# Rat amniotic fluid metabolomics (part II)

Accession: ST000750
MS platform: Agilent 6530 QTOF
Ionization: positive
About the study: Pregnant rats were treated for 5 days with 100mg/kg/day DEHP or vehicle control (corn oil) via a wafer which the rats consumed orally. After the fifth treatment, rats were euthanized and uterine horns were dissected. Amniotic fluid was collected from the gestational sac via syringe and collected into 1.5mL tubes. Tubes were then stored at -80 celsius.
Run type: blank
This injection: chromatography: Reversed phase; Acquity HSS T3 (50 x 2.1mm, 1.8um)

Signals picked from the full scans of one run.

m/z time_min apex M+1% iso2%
613.441 22.90 7.8e4 41 -
493.377 22.90 4.1e4 - -
437.360 22.90 3.9e4 29 -
558.394 22.90 3.9e4 - -
536.406 22.90 3.3e4 - -
321.211 22.91 2.9e5 19 3
603.465 22.91 1.5e5 39 13
515.374 22.91 1.2e5 33 -
471.348 22.91 1.1e5 30 -
310.311 22.91 1.1e5 23 -
489.355 22.91 9.6e4 31 -
332.293 22.91 8.8e4 22 -
362.237 22.91 7.9e4 23 -
546.366 22.91 4.6e4 - -
327.228 22.91 3.3e4 20 -
380.211 22.92 9.2e4 24 40
543.402 22.92 6.9e4 36 -
381.297 22.92 6.0e4 - -
545.416 22.92 4.4e4 - -
591.460 22.93 1.1e5 37 -
587.429 22.93 3.9e4 35 -
574.387 22.94 4.8e4 - -
465.391 22.94 4.4e4 33 -
517.387 22.95 1.3e5 33 -
552.403 22.95 4.0e4 32 9
593.474 22.96 3.7e4 38 -
473.360 22.99 4.0e4 30 -
449.360 23.01 3.9e4 27 -
633.446 23.02 7.9e4 41 -
595.487 23.02 5.2e4 37 -
617.475 23.03 9.0e5 40 -
577.482 23.03 4.6e4 40 -
317.224 23.04 3.0e4 37 -
365.246 23.06 2.9e4 29 -
343.264 23.07 5.3e4 25 -
803.543 23.08 1.1e6 54 16
391.286 23.08 2.3e5 25 6
436.343 23.08 4.5e4 30 7
256.147 23.08 3.4e4 37 -
475.238 23.08 2.9e4 31 -
413.267 23.09 1.2e6 26 -
798.562 23.10 3.4e4 51 18
319.264 23.11 1.9e5 21 -
519.402 23.11 1.5e5 31 -
179.109 23.11 7.7e4 25 -
167.109 23.14 8.2e4 21 -
295.264 23.14 7.5e4 22 -
281.248 23.14 4.7e4 - -
635.456 23.16 8.0e4 39 14
619.491 23.17 6.2e5 38 9
323.226 23.17 1.9e5 20 -
364.253 23.17 1.5e5 22 5
423.253 23.17 1.0e5 26 40
818.532 23.17 7.2e4 47 -
607.497 23.17 6.8e4 39 11
545.418 23.17 5.6e4 39 18
641.472 23.17 3.1e4 39 19
597.451 23.18 1.1e5 40 -
435.381 23.18 3.0e4 26 -
812.542 23.19 6.2e4 47 15
796.548 23.21 2.0e5 47 -
583.256 23.22 2.6e5 38 16
774.565 23.22 1.8e5 47 12
406.759 23.22 7.9e4 48 -
299.140 23.22 4.1e4 22 -
867.372 23.22 3.8e4 58 23
756.554 23.22 3.3e4 46 19
645.293 23.23 2.6e5 39 10
613.267 23.23 1.6e5 48 14
667.275 23.23 6.7e4 40 16
581.240 23.23 6.0e4 40 -
605.238 23.23 4.0e4 36 -
603.223 23.23 3.9e4 38 -
583.756 23.23 3.2e4 - -
360.325 23.24 4.5e5 23 3
338.343 23.24 4.5e5 22 3
675.677 23.24 5.8e4 48 11
188.649 23.24 3.6e4 29 -
647.511 23.26 3.7e4 43 -
844.546 23.27 9.4e4 50 -
820.547 23.28 1.3e5 48 -
430.759 23.28 3.4e4 54 -
822.562 23.29 1.3e5 46 -
418.759 23.29 5.0e4 - -
798.564 23.33 9.2e4 48 -
800.578 23.33 6.6e4 44 12
175.623 23.33 5.6e4 23 -
419.765 23.33 4.2e4 46 -
673.528 23.34 9.5e4 40 10
356.242 23.34 4.7e4 43 -
846.561 23.37 4.8e4 49 -
599.463 23.45 3.0e4 44 -
125.986 23.46 3.0e5 4 -
143.959 23.46 7.8e4 - -
168.983 23.46 3.1e4 - -
145.955 23.46 3.1e4 - -
99.970 23.49 2.9e4 - -
84.960 23.49 1.0e5 2 -
184.986 23.49 7.6e4 - -
186.981 23.50 3.1e4 13 -
485.361 23.53 1.1e5 32 6
824.579 23.54 1.9e5 50 16
802.595 23.54 7.8e4 49 -
420.774 23.54 7.5e4 52 -
655.491 23.55 5.4e4 44 12
872.577 23.57 3.7e4 53 -
675.545 23.60 4.5e5 40 9
697.527 23.60 3.0e5 40 9
357.250 23.60 2.8e5 43 -
694.515 23.60 8.8e4 83 -
386.749 23.60 2.9e4 48 -
848.578 23.66 7.7e4 51 -
850.591 23.66 4.9e4 42 27
701.561 23.69 5.8e5 42 10
723.542 23.69 2.8e5 43 10
370.257 23.69 2.7e5 44 -
720.531 23.69 1.0e5 89 -
379.243 23.70 4.4e4 49 -
828.549 23.76 2.8e4 49 -
848.578 23.77 6.9e4 50 -
711.542 23.79 2.1e5 43 10
364.258 23.79 1.5e5 42 -
689.560 23.80 2.1e5 42 10
429.373 23.82 4.7e4 30 -
469.367 23.83 2.6e5 32 6
727.573 23.83 4.2e4 - -
754.537 23.84 6.9e4 47 14
776.521 23.85 7.5e4 46 -
396.746 23.85 3.8e4 44 -
722.554 23.87 3.6e4 57 18
752.522 23.89 2.0e5 43 -
730.540 23.89 1.6e5 41 11
384.747 23.89 1.0e5 43 -
826.541 23.91 3.4e4 54 -
802.537 23.94 1.2e5 48 -
409.754 23.95 5.3e4 51 -
778.536 23.97 1.1e5 47 -
397.754 23.97 6.2e4 46 -
398.255 23.97 3.1e4 29 -
725.558 23.99 1.9e5 43 -
371.265 23.99 1.9e5 43 -
749.035 23.99 2.9e4 100 -
722.547 23.99 8.4e4 88 -
703.576 24.01 1.1e6 46 11
780.555 24.04 2.4e5 47 13
802.536 24.05 8.1e4 48 -
761.035 24.05 3.3e4 95 -
409.754 24.06 4.8e4 47 -
756.555 24.07 1.4e5 45 15
778.537 24.08 6.9e4 45 -
397.755 24.08 4.7e4 46 -
806.570 24.09 2.0e5 50 14
828.553 24.09 1.0e5 51 18
706.542 24.09 6.4e4 39 9
422.762 24.09 6.4e4 53 -
728.523 24.09 2.9e4 - -
744.555 24.11 6.9e4 47 13
766.537 24.11 3.2e4 49 -
410.762 24.13 1.2e5 50 -
782.571 24.14 5.3e5 47 13
804.552 24.14 1.9e5 48 -
801.541 24.14 4.0e4 95 -
775.051 24.15 3.7e4 97 -
729.592 24.16 2.3e5 46 11
384.273 24.17 8.1e4 46 -
751.571 24.17 7.9e4 46 13
125.986 24.19 1.9e5 4 2
143.959 24.19 3.9e4 - -
184.986 24.19 3.7e4 7 42
84.960 24.19 6.7e4 - -
754.537 24.20 1.5e5 44 -
732.556 24.21 2.7e5 43 11
385.755 24.21 1.0e5 46 -
705.592 24.23 7.2e4 43 10
806.571 24.25 8.7e5 54 15
828.553 24.26 2.0e5 51 15
422.763 24.26 1.0e5 50 -
825.541 24.26 5.2e4 106 -
717.591 24.28 3.1e4 46 -
813.541 24.29 3.2e4 100 -
804.553 24.29 1.4e5 48 -
410.763 24.29 6.1e4 53 -
801.542 24.29 3.8e4 102 -
782.571 24.30 9.0e5 52 14
758.570 24.41 9.8e5 49 13
780.552 24.42 1.6e5 47 -
782.567 24.42 7.8e4 39 -
777.540 24.42 4.1e4 96 -
398.762 24.43 6.6e4 46 -
802.549 24.44 3.5e4 97 -
808.586 24.45 5.2e5 48 14
830.568 24.45 1.2e5 51 22
423.770 24.45 6.1e4 53 -
125.986 24.46 6.4e4 5 -
746.570 24.48 3.0e4 48 -
411.770 24.51 7.8e4 50 -
803.555 24.52 4.5e4 95 -
784.586 24.54 1.1e6 51 14
806.568 24.54 1.7e5 49 -
796.583 24.54 3.1e4 50 -
369.352 24.54 7.7e4 30 4
731.607 24.56 8.6e4 47 11
766.575 24.60 1.8e5 46 14
724.527 24.61 3.6e4 45 13
788.558 24.62 2.8e4 48 -
796.582 24.64 5.9e4 51 19
734.570 24.65 1.6e5 43 12
742.575 24.66 1.5e5 45 12
756.552 24.66 4.9e4 58 -
764.556 24.67 5.0e4 48 -
390.765 24.67 3.1e4 46 -
386.762 24.67 2.9e4 48 -
772.584 24.69 1.3e5 49 17
794.570 24.69 6.5e4 54 -
84.960 24.69 6.2e4 - -
405.770 24.69 3.8e4 49 -
125.987 24.70 1.8e5 4 -
184.986 24.70 2.8e4 10 40
832.582 24.71 5.6e4 53 -
424.777 24.71 3.7e4 54 -
810.600 24.72 1.3e5 53 15
790.570 24.73 8.9e4 53 -
792.586 24.73 6.8e4 45 -
403.772 24.73 4.9e4 49 -
768.590 24.74 2.5e5 48 13
750.543 24.74 3.5e4 47 14
744.590 24.78 3.0e4 48 13
760.586 24.81 9.9e5 49 12
782.568 24.83 2.1e5 48 -
779.558 24.83 6.0e4 99 -
399.770 24.84 1.0e5 46 -
794.606 24.87 1.9e5 51 18
816.583 24.88 7.0e4 55 -
416.780 24.88 3.1e4 55 -
834.601 24.89 3.1e5 52 17
856.583 24.89 1.0e5 52 17
436.778 24.89 5.6e4 58 -
125.986 24.91 1.4e5 4 -
84.960 24.91 4.8e4 2 1
412.778 24.93 3.9e4 50 -
770.605 24.93 3.8e4 49 -
424.778 24.94 6.3e4 51 -
832.584 24.94 1.3e5 51 -
829.572 24.95 2.8e4 105 -
810.602 24.96 7.8e5 53 14
786.602 25.07 1.0e6 51 13
808.584 25.09 2.3e5 51 -
805.573 25.09 6.8e4 97 -
412.778 25.09 1.3e5 50 -
836.617 25.13 1.1e5 55 17
858.597 25.14 5.5e4 53 18
437.785 25.14 3.5e4 53 -
744.588 25.15 3.5e4 43 -
774.599 25.18 3.5e4 49 -
796.598 25.20 4.3e4 - -
818.599 25.21 3.2e4 - -
663.494 25.24 3.8e4 45 11
768.587 25.26 3.8e4 46 -
746.606 25.29 5.8e4 45 12
834.599 25.30 2.2e5 51 -
425.786 25.30 1.2e5 52 -
831.588 25.30 4.7e4 109 -
812.618 25.31 5.5e5 50 14
836.611 25.33 6.2e4 43 11
794.604 25.34 3.7e4 53 -
752.559 25.35 5.9e4 48 14
759.638 25.37 1.2e5 46 13
399.296 25.38 4.1e4 51 -
781.618 25.39 5.8e4 54 16
762.601 25.42 3.3e4 50 14
784.584 25.43 4.1e4 - -
792.587 25.43 3.4e4 53 -
589.480 25.46 5.4e4 39 9
808.630 25.48 5.4e4 31 -
818.601 25.53 1.2e5 54 20
796.619 25.54 1.0e5 51 16
417.787 25.54 4.4e4 50 -
412.303 25.56 7.5e4 51 -
785.652 25.57 2.0e5 51 14
807.631 25.57 9.7e4 - -
806.104 25.58 3.3e4 107 -
788.616 25.60 3.9e5 48 13
413.785 25.61 1.1e5 49 -
808.087 25.61 4.1e4 30 -
810.598 25.62 2.0e5 - -
838.630 25.62 3.8e4 52 20
811.665 25.68 2.7e5 51 14
425.311 25.70 1.1e5 54 -
830.637 25.70 3.2e4 111 -
833.650 25.72 1.9e5 53 15
615.496 25.78 6.2e5 40 9
184.986 25.83 5.7e4 - -
795.634 25.85 4.4e4 52 -
836.614 25.86 9.2e4 50 20
814.631 25.86 4.3e4 51 21
665.513 25.91 1.1e5 45 11
821.648 25.93 5.7e4 52 -
168.983 25.94 3.3e4 17 -
143.959 25.95 6.1e4 - -
641.513 26.02 1.2e6 44 10
601.519 26.02 3.5e4 43 -
636.557 26.02 3.2e4 44 -
799.897 26.10 5.6e4 52 15
821.887 26.10 1.1e5 52 15
419.402 26.10 3.9e4 53 -
185.002 26.20 5.9e4 - -
143.965 26.21 6.0e4 - -
168.995 26.23 3.9e4 18 -
84.952 26.25 1.1e5 - -
920.005 26.25 4.2e4 - -
591.646 26.28 1.7e5 38 8
787.890 26.33 7.4e4 48 14
809.880 26.34 1.6e5 50 14
413.399 26.34 4.9e4 53 -
813.685 26.45 2.1e5 53 15
426.320 26.45 1.1e5 52 -
832.654 26.45 3.7e4 111 -
835.667 26.50 2.6e5 53 15
617.514 26.56 9.2e5 41 9
577.521 26.56 3.9e4 40 10
846.635 26.67 2.9e4 57 19
426.319 26.71 5.7e4 55 -
835.667 26.72 1.9e5 54 15
143.959 26.77 5.6e4 - -
184.986 26.77 5.4e4 - -
850.671 26.85 2.8e4 55 18
643.530 26.86 6.8e5 42 10
711.571 26.93 9.1e4 52 14
168.983 27.07 3.7e4 - -
687.570 27.12 5.6e4 49 13
670.610 27.52 3.4e4 48 13
688.574 27.66 5.9e4 - -
687.571 27.69 1.2e5 - -
619.529 27.75 3.6e4 46 10
670.612 27.86 4.0e4 45 12
645.545 28.14 1.5e5 42 12
880.745 28.37 3.0e4 - -
879.742 28.41 5.2e4 - -
84.960 28.67 1.2e5 - -
879.986 28.71 3.8e4 56 -
